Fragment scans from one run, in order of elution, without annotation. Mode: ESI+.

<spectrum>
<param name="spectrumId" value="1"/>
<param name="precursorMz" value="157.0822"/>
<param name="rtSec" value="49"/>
<MZ>117.9569 125.0009 128.9506 138.0567 143.0077 157.0825</MZ>
<rel_int>11 13 6 33 11 100</rel_int>
</spectrum>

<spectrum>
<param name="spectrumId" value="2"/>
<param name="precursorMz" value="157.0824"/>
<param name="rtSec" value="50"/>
<MZ>95.0846 98.9919 125.0011 138.9995 145.9861 157.0818</MZ>
<rel_int>9 8 10 5 9 100</rel_int>
</spectrum>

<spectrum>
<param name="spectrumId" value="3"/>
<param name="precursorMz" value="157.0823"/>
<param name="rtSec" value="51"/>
<MZ>83.0531 86.0972 97.0066 106.9868 112.0728 124.9935 128.9449 130.9538 143.0269 145.9597 154.0403 157.0803</MZ>
<rel_int>13 8 10 7 5 18 17 12 11 7 11 100</rel_int>
</spectrum>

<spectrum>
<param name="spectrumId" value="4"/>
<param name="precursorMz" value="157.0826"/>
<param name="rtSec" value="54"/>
<MZ>88.9504 102.9444 104.8946 106.9889 107.9476 119.0335 126.0231 128.9498 138.0533 140.0613 141.0584 157.0813</MZ>
<rel_int>5 11 8 6 6 13 8 8 6 10 11 100</rel_int>
</spectrum>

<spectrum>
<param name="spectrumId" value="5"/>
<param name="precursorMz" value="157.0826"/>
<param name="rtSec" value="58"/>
<MZ>106.9915 135.9348 135.9521 139.1096 145.0506 157.0821</MZ>
<rel_int>11 10 16 7 13 100</rel_int>
</spectrum>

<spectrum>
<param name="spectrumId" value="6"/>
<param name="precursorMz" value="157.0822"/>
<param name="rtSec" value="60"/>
<MZ>116.9750 135.9424 141.9551 143.0428 157.0816</MZ>
<rel_int>8 4 8 12 100</rel_int>
</spectrum>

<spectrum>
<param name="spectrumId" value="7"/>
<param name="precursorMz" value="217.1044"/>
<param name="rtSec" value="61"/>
<MZ>99.0374 105.0306 132.9843 160.9483 176.9640 184.9570 192.0236 217.1045</MZ>
<rel_int>4 11 10 7 6 10 14 100</rel_int>
</spectrum>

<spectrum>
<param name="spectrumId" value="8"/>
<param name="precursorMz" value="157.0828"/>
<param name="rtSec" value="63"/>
<MZ>98.0149 116.0550 125.0003 128.9451 130.0518 132.9612 140.9508 154.9845 157.0816</MZ>
<rel_int>8 9 9 10 7 4 14 6 100</rel_int>
</spectrum>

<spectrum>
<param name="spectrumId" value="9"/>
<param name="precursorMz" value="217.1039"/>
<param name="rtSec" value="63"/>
<MZ>98.9728 105.0332 153.0295 156.8955 176.9844 191.0371 195.0175 197.9980 209.0658 209.1575 214.0380 217.1032</MZ>
<rel_int>5 3 6 4 9 5 4 4 10 4 6 100</rel_int>
</spectrum>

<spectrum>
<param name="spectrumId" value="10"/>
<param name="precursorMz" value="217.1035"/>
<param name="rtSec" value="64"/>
<MZ>105.0349 114.9797 143.0049 176.9823 191.0578 197.0597 206.9808 208.8565 217.1022</MZ>
<rel_int>11 5 5 5 5 2 5 5 100</rel_int>
</spectrum>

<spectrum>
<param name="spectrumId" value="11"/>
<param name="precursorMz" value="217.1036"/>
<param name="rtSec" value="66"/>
<MZ>98.9741 105.0328 112.9848 129.8938 150.9891 157.0762 158.9981 169.0320 176.9827 195.0210 200.9971 202.1336 204.0455 217.1019</MZ>
<rel_int>4 17 3 4 7 5 5 7 7 5 7 4 5 100</rel_int>
</spectrum>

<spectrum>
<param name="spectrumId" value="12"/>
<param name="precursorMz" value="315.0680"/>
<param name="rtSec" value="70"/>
<MZ>77.0340 79.0508 101.0225 105.0315 106.0354 116.0684 123.0445 147.0429 149.0561 152.9885 153.0513 157.0809 175.0139 179.1198 194.9515 197.0187 201.1196 220.0773</MZ>
<rel_int>3 4 12 100 15 3 3 6 8 3 7 8 3 4 5 3 3 4</rel_int>
</spectrum>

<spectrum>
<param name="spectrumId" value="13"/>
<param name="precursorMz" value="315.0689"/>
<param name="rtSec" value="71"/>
<MZ>97.0202 97.0614 101.0209 105.0308 106.0358 109.0252 123.0431 147.0259 149.0556 175.0248 257.0832 279.0489 285.0128 295.0520 296.9008 297.0557 299.1719 315.0644</MZ>
<rel_int>7 3 8 100 11 4 16 11 13 7 6 5 6 5 5 8 5 9</rel_int>
</spectrum>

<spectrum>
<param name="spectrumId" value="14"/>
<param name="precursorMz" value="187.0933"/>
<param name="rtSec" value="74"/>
<MZ>98.9633 107.0466 107.0622 117.9533 141.9572 142.0518 144.0741 146.0589 159.9672 161.0442 163.1016 163.9412 169.0900 170.0610 172.9827 181.9574 187.0928</MZ>
<rel_int>7 5 4 4 5 6 6 8 6 4 3 10 5 6 5 5 100</rel_int>
</spectrum>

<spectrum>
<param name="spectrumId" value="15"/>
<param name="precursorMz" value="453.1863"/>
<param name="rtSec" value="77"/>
<MZ>127.0367 146.0297 147.0383 160.0714 161.0775 162.0825 176.0219 202.0856 203.0932 205.1341 207.1066 247.1465 254.9934 314.0257 318.9939 364.1483 365.1478 453.1813</MZ>
<rel_int>6 5 6 26 4 4 6 9 8 12 6 5 5 4 8 6 13 100</rel_int>
</spectrum>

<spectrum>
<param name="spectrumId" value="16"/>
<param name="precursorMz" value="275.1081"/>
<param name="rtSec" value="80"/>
<MZ>105.0299 106.0328 110.9730 111.9824 127.0804 130.0979 144.0949 161.0030 166.0555 172.1035 190.0972 217.1028 235.0238 240.0861 258.0852 273.1701 275.1096</MZ>
<rel_int>7 5 5 5 4 6 9 3 11 10 7 4 8 6 7 7 100</rel_int>
</spectrum>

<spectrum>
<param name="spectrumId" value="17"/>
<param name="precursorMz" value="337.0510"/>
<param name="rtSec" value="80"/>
<MZ>105.0329 114.9491 145.0233 147.0456 197.1038 235.0786 242.1186 306.1083 321.0455 337.0537</MZ>
<rel_int>6 9 8 7 8 6 5 5 6 100</rel_int>
</spectrum>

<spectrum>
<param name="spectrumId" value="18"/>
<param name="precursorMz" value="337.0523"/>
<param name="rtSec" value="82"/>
<MZ>99.0421 147.0440 148.0456 177.0115 195.0661 201.9234 215.0144 262.1373 319.0416 337.0499</MZ>
<rel_int>5 17 8 12 6 4 5 6 5 100</rel_int>
</spectrum>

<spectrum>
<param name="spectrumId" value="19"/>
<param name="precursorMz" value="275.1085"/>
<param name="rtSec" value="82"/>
<MZ>105.0307 135.9976 141.1028 144.1048 156.1059 177.0519 190.1043 191.1114 206.0810 210.1843 216.1255 234.9752 243.1453 267.0002 275.1073</MZ>
<rel_int>9 9 7 27 11 25 7 5 12 8 9 4 7 9 100</rel_int>
</spectrum>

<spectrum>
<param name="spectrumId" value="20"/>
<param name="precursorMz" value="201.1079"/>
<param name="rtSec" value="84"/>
<MZ>135.9390 137.0941 144.0721 158.9617 161.0540 201.1080</MZ>
<rel_int>11 11 10 14 8 100</rel_int>
</spectrum>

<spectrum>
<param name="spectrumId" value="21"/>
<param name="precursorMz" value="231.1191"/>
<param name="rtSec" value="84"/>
<MZ>86.0970 177.0063 179.9744 185.0761 190.0590 228.9852 231.1211</MZ>
<rel_int>7 5 9 6 13 6 100</rel_int>
</spectrum>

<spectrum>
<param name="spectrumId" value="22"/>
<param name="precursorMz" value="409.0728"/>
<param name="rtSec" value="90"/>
<MZ>81.0295 85.0266 97.0273 105.0307 117.0332 130.1517 145.0249 147.0732 149.0619 162.0544 163.0487 177.0511 192.1417 199.0372 233.0246 274.1554 341.0121 409.0685</MZ>
<rel_int>6 10 8 18 8 6 15 9 8 19 13 19 9 79 49 7 10 100</rel_int>
</spectrum>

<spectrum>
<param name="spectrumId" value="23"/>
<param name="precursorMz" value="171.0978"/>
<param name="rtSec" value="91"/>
<MZ>95.0474 135.1199 148.0195 153.0920 155.0636 171.0968</MZ>
<rel_int>34 7 22 8 9 100</rel_int>
</spectrum>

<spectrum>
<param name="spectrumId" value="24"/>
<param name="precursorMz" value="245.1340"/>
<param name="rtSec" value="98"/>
<MZ>77.0316 86.0974 143.0682 144.9759 151.1103 188.9887 190.9822 199.1824 226.1540 245.1332</MZ>
<rel_int>11 9 10 6 6 6 9 9 6 100</rel_int>
</spectrum>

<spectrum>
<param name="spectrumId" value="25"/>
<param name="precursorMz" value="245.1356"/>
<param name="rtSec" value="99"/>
<MZ>86.0970 117.0306 145.0257 159.0723 178.9792 189.0763 200.1149 223.0249 245.1348</MZ>
<rel_int>11 11 3 5 10 7 7 4 100</rel_int>
</spectrum>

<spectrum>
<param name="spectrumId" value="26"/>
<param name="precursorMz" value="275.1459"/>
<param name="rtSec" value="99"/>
<MZ>105.0344 130.9999 163.0322 177.0556 181.0230 196.2073 233.0611 275.1485</MZ>
<rel_int>7 7 4 10 4 6 3 100</rel_int>
</spectrum>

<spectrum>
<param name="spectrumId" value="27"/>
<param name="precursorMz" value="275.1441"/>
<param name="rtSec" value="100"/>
<MZ>83.0484 131.0007 133.0142 133.0338 171.1043 177.0581 183.9093 196.0806 198.8105 201.1034 207.0638 222.1423 226.0489 259.1006 267.1154 273.0924 275.1458</MZ>
<rel_int>8 6 9 7 11 9 7 10 5 9 6 6 10 4 8 9 100</rel_int>
</spectrum>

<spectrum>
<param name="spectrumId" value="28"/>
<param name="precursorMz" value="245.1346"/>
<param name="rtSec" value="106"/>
<MZ>86.0948 139.0942 158.9479 199.1557 205.0132 211.0389 212.0496 222.9000 245.1364</MZ>
<rel_int>23 9 7 8 7 4 9 6 100</rel_int>
</spectrum>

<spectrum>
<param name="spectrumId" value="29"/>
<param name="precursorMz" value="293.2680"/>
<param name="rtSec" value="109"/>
<MZ>105.0355 111.1147 112.1199 115.0466 118.0926 129.1290 130.1383 132.0667 147.1018 148.1449 148.1967 157.0283 158.1213 245.0230 247.0501</MZ>
<rel_int>9 100 17 12 13 61 9 5 8 27 5 6 13 8 4</rel_int>
</spectrum>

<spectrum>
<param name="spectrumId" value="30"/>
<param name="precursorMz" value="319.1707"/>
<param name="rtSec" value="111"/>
<MZ>105.0271 107.0856 109.0602 134.0915 145.0252 147.0444 149.0600 158.9948 177.0528 186.8943 191.0381 201.0008 204.0750 245.0895 260.0232 295.0537 317.0737 319.1719</MZ>
<rel_int>11 8 6 6 4 7 7 5 13 4 5 6 8 5 5 8 4 100</rel_int>
</spectrum>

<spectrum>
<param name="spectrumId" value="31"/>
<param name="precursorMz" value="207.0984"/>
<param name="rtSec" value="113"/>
<MZ>76.0456 101.0545 123.0791 147.0362 149.0779 150.9511 163.0712 204.0363 207.0975</MZ>
<rel_int>10 9 9 11 4 6 10 9 100</rel_int>
</spectrum>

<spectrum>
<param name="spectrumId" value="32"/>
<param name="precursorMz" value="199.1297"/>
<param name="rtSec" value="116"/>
<MZ>113.0946 114.9729 125.0960 128.9507 139.0717 146.9602 158.9546 163.1111 165.1274 173.0500 175.9649 176.9705 177.9768 199.1270</MZ>
<rel_int>5 6 10 5 15 10 10 7 11 8 7 6 6 100</rel_int>
</spectrum>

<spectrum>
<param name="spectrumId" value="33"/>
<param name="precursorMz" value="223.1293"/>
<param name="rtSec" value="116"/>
<MZ>85.0208 117.0915 121.0768 132.9591 146.0659 147.1108 149.0564 165.0851 166.0914 187.1286 191.9716 192.0466 193.0028 199.0447 204.1361 208.9511 223.1300</MZ>
<rel_int>15 11 12 10 16 6 11 7 10 7 9 12 13 10 13 5 100</rel_int>
</spectrum>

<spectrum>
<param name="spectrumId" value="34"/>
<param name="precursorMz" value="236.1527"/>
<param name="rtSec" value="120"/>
<MZ>77.0603 118.0479 136.0641 153.0712 155.0326 164.0959 172.0901 173.0574 173.0994 174.0998 175.0949 180.0880 182.1081 183.1080 201.0771 207.1009 217.0488 236.1529</MZ>
<rel_int>4 4 17 4 5 71 9 4 100 6 4 4 6 4 7 4 5 4</rel_int>
</spectrum>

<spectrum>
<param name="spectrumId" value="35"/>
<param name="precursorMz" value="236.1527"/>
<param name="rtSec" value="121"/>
<MZ>117.0900 127.0524 136.0682 155.0871 162.9976 164.0946 166.0896 169.1660 172.0877 173.1002 182.1024 183.0683 185.1104 199.0650 201.0780 203.0475 217.0163 219.0844</MZ>
<rel_int>5 8 8 6 8 56 8 5 7 100 7 9 7 5 14 8 5 7</rel_int>
</spectrum>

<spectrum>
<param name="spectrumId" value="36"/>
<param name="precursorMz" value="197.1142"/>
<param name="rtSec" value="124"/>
<MZ>117.0915 139.1102 151.9666 157.0499 173.9832 174.9725 193.0200 197.1130</MZ>
<rel_int>6 6 6 8 7 13 7 100</rel_int>
</spectrum>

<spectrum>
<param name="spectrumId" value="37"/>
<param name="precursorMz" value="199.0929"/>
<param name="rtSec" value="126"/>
<MZ>84.9369 110.0631 125.0936 128.9454 141.0932 141.9592 155.0378 158.9635 174.9712 180.1023 199.0918</MZ>
<rel_int>9 13 11 4 13 10 9 8 6 7 100</rel_int>
</spectrum>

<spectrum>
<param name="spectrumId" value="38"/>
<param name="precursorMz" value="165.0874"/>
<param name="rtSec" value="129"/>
<MZ>109.0521 110.1030 114.0409 118.9587 122.0178 123.0281 139.1206 149.0922 153.0595 165.0877</MZ>
<rel_int>8 9 5 7 5 7 7 11 5 100</rel_int>
</spectrum>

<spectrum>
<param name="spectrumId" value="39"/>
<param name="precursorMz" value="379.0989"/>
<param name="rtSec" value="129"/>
<MZ>205.0365 215.0561 227.0471 258.1121 259.1197 284.0994 287.0495 293.0970 298.1347 305.1708 318.0952 328.0736 335.1015 336.1220 349.0653 369.0786 370.1025 379.1026</MZ>
<rel_int>10 7 11 6 9 7 17 4 7 8 6 7 12 8 10 8 8 100</rel_int>
</spectrum>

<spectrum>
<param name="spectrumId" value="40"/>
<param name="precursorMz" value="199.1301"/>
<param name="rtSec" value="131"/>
<MZ>91.0516 95.0809 107.0867 121.0997 123.0801 124.0810 135.1149 139.1131 151.1179 155.0714 163.1137 165.1260 167.0548 169.1175 176.9773 183.1600 197.0978 199.1306</MZ>
<rel_int>6 5 12 4 17 5 7 6 4 5 25 7 4 4 4 4 4 100</rel_int>
</spectrum>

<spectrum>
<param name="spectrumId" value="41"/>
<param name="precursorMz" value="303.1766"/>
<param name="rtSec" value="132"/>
<MZ>93.0656 131.0053 149.9868 187.9615 195.0490 200.0226 231.1196 232.0806 234.7899 243.0459 245.0459 261.1041 301.1535 303.1772</MZ>
<rel_int>6 9 5 5 4 6 5 8 3 5 10 12 5 100</rel_int>
</spectrum>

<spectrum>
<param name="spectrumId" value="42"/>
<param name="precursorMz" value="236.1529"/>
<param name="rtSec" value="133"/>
<MZ>109.1039 110.1041 118.0402 127.1087 136.0644 145.0678 164.0971 164.8051 173.0994 174.1009 182.1051 183.0592 185.1119 201.0815 201.1602 203.9803 220.0982 236.1513</MZ>
<rel_int>9 4 5 4 9 4 8 3 100 10 5 4 3 15 3 3 5 3</rel_int>
</spectrum>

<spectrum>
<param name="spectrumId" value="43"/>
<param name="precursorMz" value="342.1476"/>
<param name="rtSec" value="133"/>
<MZ>83.0460 95.0889 98.9752 109.0947 127.9754 132.9557 158.9712 199.1286 217.0775 231.0910 233.0450 252.0997 255.0500 301.0734 311.0594 312.1462 327.1968 342.1479</MZ>
<rel_int>13 16 14 11 14 16 11 19 13 11 15 12 10 13 16 16 16 100</rel_int>
</spectrum>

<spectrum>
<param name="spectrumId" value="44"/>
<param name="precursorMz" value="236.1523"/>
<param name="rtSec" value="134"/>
<MZ>103.0684 109.1008 136.0652 147.0712 151.0319 164.0608 164.0948 171.0216 173.1007 179.0368 183.0704 201.0797 202.0824 206.0186 217.0740 224.0859 234.0609 236.1525</MZ>
<rel_int>7 6 13 13 10 10 13 15 100 12 15 40 9 5 12 7 8 10</rel_int>
</spectrum>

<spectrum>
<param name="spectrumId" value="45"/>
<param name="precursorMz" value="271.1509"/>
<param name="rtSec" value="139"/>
<MZ>271.1505</MZ>
<rel_int>100</rel_int>
</spectrum>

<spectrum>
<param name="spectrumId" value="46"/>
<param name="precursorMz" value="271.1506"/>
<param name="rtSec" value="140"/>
<MZ>193.1397 271.1508</MZ>
<rel_int>1 100</rel_int>
</spectrum>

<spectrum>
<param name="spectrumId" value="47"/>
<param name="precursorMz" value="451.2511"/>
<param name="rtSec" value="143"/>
<MZ>87.0457 121.1003 126.9993 221.1190 229.0693 252.0500 270.9112 284.0157 285.1038 308.0844 325.0040 325.1599 360.0836 366.0613 369.0754 405.1570 407.1190 451.2485</MZ>
<rel_int>6 3 3 4 3 4 5 3 4 3 4 4 6 5 3 11 3 100</rel_int>
</spectrum>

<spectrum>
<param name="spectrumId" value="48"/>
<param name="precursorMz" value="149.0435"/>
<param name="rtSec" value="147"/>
<MZ>91.0451 105.0651 115.9684 121.0997 127.0574 133.0075 135.0244 141.0234 149.0461</MZ>
<rel_int>15 14 20 26 36 25 13 18 100</rel_int>
</spectrum>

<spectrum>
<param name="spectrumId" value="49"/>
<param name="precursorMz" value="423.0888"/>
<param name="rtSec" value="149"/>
<MZ>151.0832 174.9901 178.0687 179.0018 219.0890 271.0261 317.0075 317.0438 337.0875 347.0937 362.1914 379.0674 379.1076 388.1708 421.2344 423.0837</MZ>
<rel_int>6 11 9 11 11 7 6 6 11 11 6 9 17 5 8 100</rel_int>
</spectrum>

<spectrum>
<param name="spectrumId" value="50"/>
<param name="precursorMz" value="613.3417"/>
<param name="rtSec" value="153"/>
<MZ>110.0644 174.9641 177.0497 181.0608 198.9675 233.0352 301.0355 303.0866 316.1095 344.0840 392.0774 413.8682 434.6674 446.1345 464.1152 593.3581 611.2666 613.3347</MZ>
<rel_int>6 8 7 7 9 7 6 8 6 8 7 7 8 9 9 7 9 100</rel_int>
</spectrum>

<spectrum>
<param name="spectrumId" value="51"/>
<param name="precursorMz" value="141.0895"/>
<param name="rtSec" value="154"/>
<MZ>79.0555 81.0685 90.9468 95.0826 109.0615 123.0772 128.0586 141.0896</MZ>
<rel_int>6 5 6 12 7 21 14 100</rel_int>
</spectrum>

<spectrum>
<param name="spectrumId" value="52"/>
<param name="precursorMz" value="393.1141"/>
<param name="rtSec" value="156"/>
<MZ>105.0688 160.9927 263.1255 287.0502 297.1454 307.1207 308.0442 308.1036 319.2849 324.0974 349.1044 349.1256 349.1619 350.1308 370.1733 391.1306 391.2276 393.1162</MZ>
<rel_int>3 3 3 4 3 7 4 4 5 3 4 4 4 9 6 4 32 100</rel_int>
</spectrum>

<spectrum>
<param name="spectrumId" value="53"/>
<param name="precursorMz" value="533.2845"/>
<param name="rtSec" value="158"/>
<MZ>83.0467 121.1044 127.0566 133.0276 147.0438 160.0737 177.0515 177.1083 205.1353 206.1337 207.0629 220.0996 282.1381 309.1677 352.1334 358.2583 498.4915 533.2861</MZ>
<rel_int>3 4 3 3 3 13 5 3 10 3 11 4 3 3 3 3 3 100</rel_int>
</spectrum>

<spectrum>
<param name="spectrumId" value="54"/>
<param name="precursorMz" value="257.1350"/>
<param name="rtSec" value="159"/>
<MZ>106.0724 149.0921 155.1051 203.0803 205.0594 238.1414 257.1324</MZ>
<rel_int>6 4 2 4 6 6 100</rel_int>
</spectrum>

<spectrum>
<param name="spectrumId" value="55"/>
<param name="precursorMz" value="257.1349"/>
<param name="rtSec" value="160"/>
<MZ>81.0703 109.0980 137.0939 148.0424 179.1344 229.0751 231.0612 257.1352</MZ>
<rel_int>3 3 2 3 3 2 2 100</rel_int>
</spectrum>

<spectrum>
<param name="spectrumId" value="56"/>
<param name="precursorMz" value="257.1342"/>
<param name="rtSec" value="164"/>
<MZ>99.0424 135.1131 197.0161 211.1629 247.0734 257.1338</MZ>
<rel_int>11 10 9 5 7 100</rel_int>
</spectrum>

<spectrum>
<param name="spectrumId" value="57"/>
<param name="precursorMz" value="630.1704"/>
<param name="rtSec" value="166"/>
<MZ>129.0527 153.0173 177.0556 195.0308 214.9987 303.0850 304.0912 331.0973 359.0489 360.0457 377.0525 395.0648 449.1509 465.1460 476.1121 477.1213 611.1923 630.1718</MZ>
<rel_int>28 28 32 12 10 100 17 27 18 9 17 10 19 18 63 9 10 28</rel_int>
</spectrum>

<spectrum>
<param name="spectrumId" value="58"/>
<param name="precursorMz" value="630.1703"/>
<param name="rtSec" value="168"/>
<MZ>85.0258 129.0524 147.0660 153.0178 177.0533 301.0708 303.0854 304.0864 341.0319 359.0483 393.0443 463.1306 465.1306 475.1093 476.1207 477.1288 483.1101 630.1678</MZ>
<rel_int>28 14 12 22 16 38 100 12 14 26 12 10 24 19 17 13 17 19</rel_int>
</spectrum>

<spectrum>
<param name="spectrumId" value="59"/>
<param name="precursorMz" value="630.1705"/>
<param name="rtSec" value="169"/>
<MZ>85.0245 98.9785 131.0506 147.0629 153.0145 301.0694 302.0784 303.0868 304.0942 323.0392 339.0123 375.0316 379.1320 393.0504 463.1194 465.1312 476.1093 609.2011</MZ>
<rel_int>19 19 22 32 34 100 48 47 28 28 26 33 29 33 21 21 20 24</rel_int>
</spectrum>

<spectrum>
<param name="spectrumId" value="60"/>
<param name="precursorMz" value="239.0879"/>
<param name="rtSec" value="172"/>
<MZ>99.9855 110.0656 145.1185 155.0466 179.1493 185.8920 186.1604 195.1020 214.1190 223.1350 239.0855</MZ>
<rel_int>4 7 4 7 6 5 4 7 7 5 100</rel_int>
</spectrum>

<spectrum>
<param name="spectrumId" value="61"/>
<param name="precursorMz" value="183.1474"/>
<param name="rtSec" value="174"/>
<MZ>85.0619 107.9464 109.0638 125.9557 133.9599 141.9562 155.1045 156.1364 162.0307 183.1462</MZ>
<rel_int>8 10 7 9 10 14 5 100 10 55</rel_int>
</spectrum>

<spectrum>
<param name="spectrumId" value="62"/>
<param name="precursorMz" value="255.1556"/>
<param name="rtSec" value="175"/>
<MZ>124.9863 146.0369 151.0309 177.0508 193.1473 195.0058 219.0181 222.0449 231.9166 237.1097 239.1469 255.1534</MZ>
<rel_int>9 8 8 5 7 9 8 8 5 8 13 100</rel_int>
</spectrum>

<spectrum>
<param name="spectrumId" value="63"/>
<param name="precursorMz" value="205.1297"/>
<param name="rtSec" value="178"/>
<MZ>128.0460 149.0592 158.0600 162.0628 179.1181 202.9590 203.0311 205.1284</MZ>
<rel_int>7 8 12 7 7 8 8 100</rel_int>
</spectrum>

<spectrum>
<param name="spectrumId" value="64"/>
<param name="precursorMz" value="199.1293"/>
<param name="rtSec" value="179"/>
<MZ>95.0830 121.1043 144.9226 147.1204 152.1227 159.9672 160.0336 163.1427 165.1250 169.0896 176.9772 194.9749 199.1301</MZ>
<rel_int>8 10 7 10 9 7 9 8 6 12 18 6 100</rel_int>
</spectrum>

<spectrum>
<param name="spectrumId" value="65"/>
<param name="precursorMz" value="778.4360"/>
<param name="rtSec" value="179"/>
<MZ>178.0608 205.1229 254.1572 334.1867 352.1571 413.9987 423.2183 441.1755 464.1002 496.0441 552.2985 585.7527 645.1672 733.3333 751.4725 761.4085 765.2863 778.4335</MZ>
<rel_int>8 8 8 8 8 8 8 8 8 9 8 8 8 8 8 13 10 100</rel_int>
</spectrum>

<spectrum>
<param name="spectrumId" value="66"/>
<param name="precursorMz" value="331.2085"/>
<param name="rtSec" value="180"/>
<MZ>329.1920 331.2082</MZ>
<rel_int>20 100</rel_int>
</spectrum>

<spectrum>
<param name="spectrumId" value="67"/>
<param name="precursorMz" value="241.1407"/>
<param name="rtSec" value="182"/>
<MZ>197.1298 241.1415</MZ>
<rel_int>2 100</rel_int>
</spectrum>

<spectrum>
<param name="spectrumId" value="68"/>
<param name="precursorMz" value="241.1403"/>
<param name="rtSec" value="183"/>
<MZ>103.0743 137.0951 141.0127 155.0831 161.1316 169.0479 185.0803 193.1448 194.0901 199.0959 205.0798 209.1446 217.1013 228.9704 233.1028 233.1549 235.0790 241.1402</MZ>
<rel_int>1 2 1 1 1 1 2 1 1 2 2 1 1 2 2 1 1 100</rel_int>
</spectrum>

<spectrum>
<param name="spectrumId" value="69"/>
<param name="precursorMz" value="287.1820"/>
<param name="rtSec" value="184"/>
<MZ>115.0728 117.0866 145.0282 145.0546 177.0529 197.1111 202.1035 215.0217 255.1185 287.1818</MZ>
<rel_int>1 1 1 1 1 1 1 1 1 100</rel_int>
</spectrum>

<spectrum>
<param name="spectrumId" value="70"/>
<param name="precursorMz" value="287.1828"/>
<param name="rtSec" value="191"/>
<MZ>95.0815 137.0782 145.0212 158.9959 178.0597 190.0655 217.0260 221.1060 227.9420 234.0303 253.0214 261.1063 263.0333 263.9062 267.0035 272.2427 285.1685 287.1830</MZ>
<rel_int>3 3 4 5 3 3 3 3 4 3 4 3 3 3 5 5 19 100</rel_int>
</spectrum>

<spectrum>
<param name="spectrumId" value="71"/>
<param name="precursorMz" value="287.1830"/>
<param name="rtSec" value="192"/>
<MZ>99.0833 136.9306 174.1512 177.0517 178.9976 181.9860 202.1063 213.9818 217.0347 217.1603 265.0070 271.1168 285.1676 287.1849</MZ>
<rel_int>5 9 8 16 6 8 10 8 7 5 8 5 11 100</rel_int>
</spectrum>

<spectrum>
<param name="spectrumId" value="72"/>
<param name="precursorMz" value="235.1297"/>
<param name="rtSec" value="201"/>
<MZ>105.0345 119.0825 121.0979 144.0702 145.1165 161.0574 177.0610 190.1028 195.0150 202.9672 208.9936 209.1145 212.1289 213.9183 217.9465 221.1105 230.9871 235.1302</MZ>
<rel_int>6 10 6 9 7 6 9 8 6 6 9 7 8 9 5 7 7 100</rel_int>
</spectrum>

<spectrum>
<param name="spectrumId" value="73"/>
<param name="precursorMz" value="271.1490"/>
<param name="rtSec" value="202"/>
<MZ>109.0965 145.0652 147.0459 172.9898 184.9718 191.0155 195.0095 201.0030 201.1603 210.1844 242.8710 242.9686 249.1006 269.1643 271.1482</MZ>
<rel_int>6 5 14 14 9 9 6 6 5 20 8 9 10 11 100</rel_int>
</spectrum>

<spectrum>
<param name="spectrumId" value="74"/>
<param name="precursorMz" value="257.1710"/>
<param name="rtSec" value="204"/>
<MZ>147.1172 180.0701 201.0526 202.1040 216.0565 257.1737</MZ>
<rel_int>9 12 11 12 12 100</rel_int>
</spectrum>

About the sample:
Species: Citrus sinensis
Instrument: maXis 4G
Extract: ethanol
Material: leaf
Strain: Valencia orange
Data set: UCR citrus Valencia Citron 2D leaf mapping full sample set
